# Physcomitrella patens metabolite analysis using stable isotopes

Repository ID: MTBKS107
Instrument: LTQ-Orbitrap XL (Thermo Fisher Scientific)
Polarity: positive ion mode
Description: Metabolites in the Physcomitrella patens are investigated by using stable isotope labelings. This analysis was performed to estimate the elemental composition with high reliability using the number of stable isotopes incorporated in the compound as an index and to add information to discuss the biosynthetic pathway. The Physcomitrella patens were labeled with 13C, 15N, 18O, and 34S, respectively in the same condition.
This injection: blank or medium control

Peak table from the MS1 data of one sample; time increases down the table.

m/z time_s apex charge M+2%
163.940 615 3.0e4 - -
195.088 618 1.8e5 - -
118.943 618 9.1e4 1 -
159.969 618 4.3e4 - -
146.938 618 4.1e4 - -
179.070 618 3.4e4 1 -
187.964 618 3.2e4 - -
133.086 618 3.1e4 1 -
129.127 618 2.7e4 1 -
219.949 618 2.3e4 - -
141.959 621 4.0e5 - -
113.133 623 3.6e4 - -
154.159 623 2.7e4 1 -
227.035 626 2.7e4 - -
186.956 629 1.1e5 - -
265.972 631 1.7e4 - -
141.959 634 3.3e5 - -
141.959 649 3.2e5 - -
141.959 655 3.6e5 - -
191.954 668 4.5e4 - -
186.956 683 9.1e4 - -
141.959 704 3.4e5 - -
186.956 707 8.9e4 - -
141.959 709 3.4e5 - -
182.985 715 2.9e5 - -
141.959 720 3.1e5 - -
182.985 736 3.5e5 - -
163.133 736 4.2e4 - -
119.107 736 3.0e4 - -
195.993 738 1.8e4 - -
141.959 751 2.6e5 - -
233.983 759 2.3e4 - -
186.956 762 9.9e4 - -
230.985 762 2.8e4 - -
195.993 767 2.1e4 - -
171.149 770 9.2e4 - -
182.985 772 3.5e5 - -
250.051 788 4.3e4 - -
171.149 790 9.4e4 - -
141.959 793 2.3e5 - -
201.991 801 1.9e4 - -
268.061 801 1.8e4 - -
141.959 803 2.1e5 - -
204.027 803 2.7e4 - -
195.993 803 1.9e4 - -
232.980 809 4.6e5 - -
233.980 809 2.5e4 1 -
171.149 814 9.2e4 - -
196.154 816 1.1e5 1 -
151.097 816 4.8e4 - -
168.123 816 2.3e4 - -
135.102 824 2.8e4 - -
171.149 832 1.0e5 - -
141.959 837 1.9e5 - -
195.088 840 1.7e5 - -
110.020 848 5.3e4 - -
199.975 858 2.8e4 - -
158.961 861 4.9e4 - -
171.149 863 1.0e5 - -
141.959 869 1.4e5 - -
163.133 869 4.2e4 - -
141.959 879 1.4e5 - -
158.961 884 6.8e4 1 -
171.149 887 1.0e5 - -
195.123 908 7.4e4 1 -
171.149 911 1.0e5 - -
195.088 913 1.7e5 - -
240.181 913 1.2e5 1 -
158.003 913 6.5e4 - -
163.133 913 4.6e4 - -
212.149 913 3.3e4 - -
195.993 913 1.8e4 - -
339.312 916 4.4e4 1 -
170.160 916 4.0e4 2 -
195.149 918 2.1e4 2 -
141.959 924 1.4e5 - -
158.961 937 6.6e4 - -
141.959 939 1.2e5 - -
171.149 939 1.1e5 - -
158.003 939 7.4e4 - -
339.312 939 7.3e4 1 -
170.160 939 6.6e4 2 -
171.149 957 1.2e5 - -
182.985 960 2.4e5 - -
195.088 965 1.7e5 - -
158.961 970 7.3e4 - -
163.133 970 3.8e4 - -
180.144 970 2.1e4 - -
186.956 973 1.4e5 - -
141.959 978 1.1e5 - -
110.020 978 5.4e4 - -
171.149 981 1.2e5 - -
359.281 986 4.7e4 1 -
180.144 986 3.5e4 2 -
284.207 991 8.9e4 1 -
239.149 991 3.8e4 1 -
256.176 991 2.7e4 1 -
210.170 1002 3.1e4 - -
195.088 1004 1.5e5 - -
171.149 1004 1.1e5 - -
158.003 1004 7.9e4 - -
171.149 1009 1.0e5 - -
298.186 1009 2.3e4 1 -
158.961 1012 6.8e4 - -
141.959 1030 1.1e5 - -
158.003 1030 8.2e4 - -
154.119 1030 2.0e4 - -
182.985 1038 1.8e5 - -
373.296 1044 9.2e4 1 2
187.152 1044 6.4e4 2 -
300.202 1051 3.8e4 1 -
135.102 1051 3.4e4 - -
283.175 1051 2.3e4 1 -
328.233 1054 6.0e4 1 -
186.956 1057 1.7e5 1 1
158.961 1057 9.3e4 - -
227.983 1057 4.6e4 - -
199.988 1057 4.4e4 - -
416.374 1057 3.1e4 1 -
201.008 1057 2.0e4 - -
171.149 1059 1.2e5 - -
437.346 1059 2.5e4 - -
180.159 1064 1.5e5 1 -
152.128 1064 3.5e4 - -
136.105 1064 2.5e4 - -
342.212 1072 2.3e4 1 -
141.959 1077 8.7e4 - -
158.003 1077 8.4e4 - -
110.020 1077 6.4e4 - -
158.961 1090 8.6e4 - -
344.228 1103 7.9e4 1 -
372.259 1103 3.1e4 1 -
327.201 1103 2.3e4 1 -
195.088 1114 1.7e5 - -
171.149 1114 1.2e5 - -
158.003 1114 8.2e4 - -
163.133 1127 3.9e4 - -
358.207 1127 2.2e4 1 -
141.959 1137 8.5e4 - -
110.020 1137 6.1e4 - -
388.254 1148 1.0e5 1 -
114.091 1148 4.0e4 1 -
416.285 1148 2.4e4 - -
371.228 1148 2.3e4 1 -
141.959 1150 7.9e4 - -
195.088 1153 1.7e5 - -
110.020 1153 6.6e4 - -
158.961 1156 7.8e4 - -
141.959 1158 8.5e4 - -
130.159 1158 5.4e4 1 -
224.186 1158 5.2e4 1 -
179.128 1158 4.8e4 - -
196.154 1158 3.5e4 1 -
158.003 1161 8.8e4 - -
113.964 1161 3.7e4 - -
154.990 1161 2.7e4 - -
402.233 1169 2.4e4 1 -
171.149 1174 1.2e5 - -
110.020 1174 6.8e4 - -
141.959 1176 8.6e4 - -
163.133 1182 4.6e4 - -
171.149 1184 1.4e5 1 -
415.254 1184 2.0e4 - -
250.051 1184 1.7e4 - -
432.280 1187 1.2e5 1 -
149.045 1187 4.0e4 - -
158.003 1195 7.6e4 - -
158.961 1200 6.8e4 - -
171.149 1202 1.3e5 - -
273.217 1202 2.6e4 1 -
186.956 1205 1.3e5 - -
110.020 1205 6.9e4 - -
227.983 1205 3.5e4 1 -
446.260 1208 3.0e4 1 -
154.990 1213 2.9e4 - -
476.307 1218 1.4e5 1 -
504.338 1218 2.5e4 - -
459.280 1218 2.3e4 - -
210.170 1220 2.0e4 1 -
158.961 1223 6.9e4 - -
238.201 1223 5.5e4 1 -
193.143 1223 5.5e4 1 3
149.045 1234 6.6e4 1 -
190.071 1234 2.2e4 - -
223.154 1234 2.0e4 - -
306.999 1236 2.7e4 1 -
490.286 1241 2.3e4 1 -
141.959 1244 7.5e4 - -
520.333 1247 1.4e5 1 -
503.306 1247 2.3e4 - -
548.364 1247 1.9e4 - -
186.956 1252 1.3e5 - -
158.961 1252 8.1e4 - -
158.003 1252 8.0e4 - -
158.961 1260 6.7e4 - -
236.165 1267 1.9e4 - -
171.149 1270 1.2e5 - -
534.312 1270 2.7e4 1 -
564.359 1273 1.3e5 1 -
110.020 1273 7.8e4 - -
547.333 1273 2.3e4 1 -
592.390 1273 1.7e4 - -
129.127 1280 6.7e4 - -
129.127 1285 3.2e5 1 -
182.985 1285 2.0e5 - -
171.149 1285 1.3e5 - -
199.181 1285 3.9e4 - -
196.091 1285 1.8e4 - -
111.117 1288 2.1e5 1 -
287.233 1293 1.9e5 1 -
141.959 1296 7.8e4 - -
578.338 1296 2.5e4 1 -
608.385 1298 9.3e4 1 -
158.003 1308 8.4e4 - -
188.128 1314 3.4e4 - -
652.412 1319 3.6e4 1 -
141.959 1337 6.8e4 - -
171.149 1340 1.3e5 - -
158.003 1340 8.9e4 - -
158.961 1340 6.8e4 - -
111.020 1340 2.8e4 - -
199.029 1340 2.3e4 - -
171.149 1347 1.1e5 - -
141.959 1358 6.7e4 - -
129.127 1358 3.0e4 - -
182.985 1379 1.5e5 - -
360.228 1384 4.1e4 1 -
141.959 1389 6.7e4 - -
306.191 1417 5.4e4 1 -
217.191 1428 7.8e4 1 -
172.133 1428 6.0e4 1 -
430.244 1428 1.9e4 1 -
296.243 1441 4.6e4 1 -
238.201 1441 3.0e4 1 -
154.119 1441 2.8e4 - -
251.185 1443 3.5e4 1 5
195.088 1448 1.4e5 - -
171.149 1448 1.0e5 - -
262.172 1456 1.9e4 - -
182.985 1485 1.2e5 - -
182.985 1495 1.2e5 - -
352.233 1508 4.4e4 1 -
294.191 1516 5.5e4 1 -
195.088 1532 1.4e5 - -
145.122 1532 1.9e4 - -
127.112 1532 1.8e4 - -
186.956 1560 8.8e4 - -
368.228 1560 1.8e4 - -
246.170 1563 1.9e4 1 -
158.003 1568 7.0e4 - -
171.149 1570 9.9e4 - -
163.133 1581 3.3e5 1 -
208.191 1583 1.0e5 1 -
107.070 1583 2.8e4 - -
180.159 1583 2.1e4 - -
232.980 1601 6.1e4 1 -
209.048 1604 3.4e4 - -
223.064 1606 6.9e5 1 10
182.985 1606 1.6e5 - -
171.149 1606 9.9e4 - -
224.063 1606 9.8e4 1 5
149.045 1606 9.3e4 - -
141.959 1606 7.1e4 - -
190.071 1606 3.4e4 - -
135.102 1606 3.1e4 - -
306.999 1606 2.6e4 - -
309.227 1606 2.0e4 1 -
302.020 1606 1.9e4 - -
241.074 1606 1.9e4 - -
315.093 1606 1.8e4 - -
302.196 1611 3.0e4 1 -
354.285 1611 2.3e4 1 -
252.217 1629 1.4e6 1 1
207.159 1629 5.4e5 1 -
224.186 1629 2.3e5 1 -
151.096 1629 2.5e4 - -
182.985 1634 1.1e5 - -
274.201 1647 3.2e4 1 -
171.149 1662 8.7e4 - -
290.196 1665 5.2e4 - -
288.181 1665 2.3e4 1 -
296.243 1667 2.8e4 - -
158.003 1685 7.0e4 - -
280.227 1685 5.9e4 - -
219.174 1688 2.1e4 - -
171.149 1701 1.2e5 - -
232.980 1701 5.2e4 - -
129.127 1701 2.2e4 - -
111.117 1701 2.1e4 - -
182.985 1703 1.4e5 - -
102.091 1703 7.8e4 1 -
294.243 1724 2.5e4 - -
364.233 1742 3.5e4 - -
182.985 1755 1.0e5 - -
230.175 1760 2.3e4 - -
348.238 1762 2.5e4 - -
370.306 1778 1.8e5 - -
325.249 1778 1.2e5 1 -
318.228 1783 4.7e4 1 -
264.232 1785 4.7e5 1 -
219.174 1785 4.9e4 - -
308.258 1788 6.4e4 1 -
182.985 1790 1.2e5 1 -
154.119 1790 4.2e4 - -
262.172 1790 2.3e4 - -
318.191 1790 2.2e4 - -
235.153 1790 1.8e4 - -
434.293 1790 1.8e4 - -
406.280 1801 2.2e4 1 -
200.165 1801 1.8e4 - -
338.254 1822 2.0e4 - -
336.253 1829 2.9e4 - -
447.249 1832 6.4e4 1 -
402.191 1832 3.7e4 - -
182.985 1842 1.0e5 1 -
314.211 1850 3.2e4 - -
422.275 1850 1.9e4 - -
336.238 1858 2.1e4 - -
376.233 1863 2.5e4 - -
290.248 1866 3.3e4 - -
219.196 1873 3.9e4 - -
145.122 1873 3.2e4 - -
334.222 1881 5.1e4 - -
244.191 1896 5.0e5 1 -
289.249 1896 1.3e5 1 -
226.180 1896 9.4e4 1 -
420.259 1911 3.3e4 - -
334.274 1914 2.5e4 - -
445.317 1917 4.8e4 - -
287.141 1950 1.8e4 1 -
404.264 1955 4.0e4 1 -
232.191 1958 4.7e4 - -
232.980 1958 2.0e4 - -
182.985 1965 8.5e4 - -
346.222 1965 4.8e4 1 -
445.317 1965 1.9e4 - -
292.264 1965 1.8e4 - -
214.180 1973 2.6e4 - -
343.296 1973 2.2e4 - -
259.238 1975 1.8e4 - -
362.217 1981 2.9e4 1 -
288.217 1981 1.7e4 - -
334.274 1986 2.7e4 - -
258.206 1991 2.2e4 - -
288.253 1993 4.8e4 - -
478.301 2001 2.3e4 1 -
288.290 2006 2.2e4 - -
271.146 2037 3.0e4 1 -
350.217 2042 5.2e4 1 -
392.264 2044 3.5e4 1 -
214.253 2050 2.2e4 - -
230.248 2062 2.3e4 - -
228.269 2078 3.7e4 - -
316.248 2085 3.3e4 - -
408.259 2098 3.9e4 1 -
462.306 2098 2.5e4 - -
332.207 2098 2.4e4 - -
388.269 2098 2.4e4 1 -
390.249 2109 3.2e4 - -
466.301 2121 2.5e4 1 -
332.243 2124 2.0e4 - -
390.285 2124 1.8e4 - -
316.212 2127 2.7e4 1 -
228.191 2132 2.1e4 - -
228.201 2134 2.3e4 - -
432.238 2134 1.8e4 - -
228.199 2134 1.8e4 - -
228.196 2136 1.8e6 1 1
273.254 2136 6.1e5 1 2
211.169 2136 3.2e4 1 -
193.159 2136 1.8e4 - -
304.248 2159 2.0e4 - -
450.306 2162 1.7e4 - -
360.238 2182 2.3e4 1 -
464.286 2182 2.2e4 - -
315.093 2182 2.0e4 - -
348.326 2185 3.7e4 - -
255.159 2187 2.2e4 - -
432.238 2223 1.2e6 1 3
387.180 2223 4.8e5 1 2
404.207 2223 2.7e5 1 -
418.223 2223 2.4e4 - -
241.567 2223 2.3e4 - -
790.380 2223 2.2e4 - -
285.133 2223 2.0e4 - -
267.123 2223 1.9e4 - -
294.264 2235 1.8e6 1 1
249.206 2235 1.3e6 1 1
266.233 2235 2.6e5 1 -
271.188 2235 7.7e4 1 -
173.154 2235 6.1e4 1 -
280.248 2235 4.4e4 1 -
158.154 2235 2.2e4 - -
249.201 2237 2.0e4 - -
522.327 2260 2.0e4 - -
532.355 2275 4.4e4 1 -
432.238 2278 2.1e4 1 -
387.180 2278 2.0e4 - -
446.275 2285 2.1e4 - -
460.291 2288 2.0e4 - -
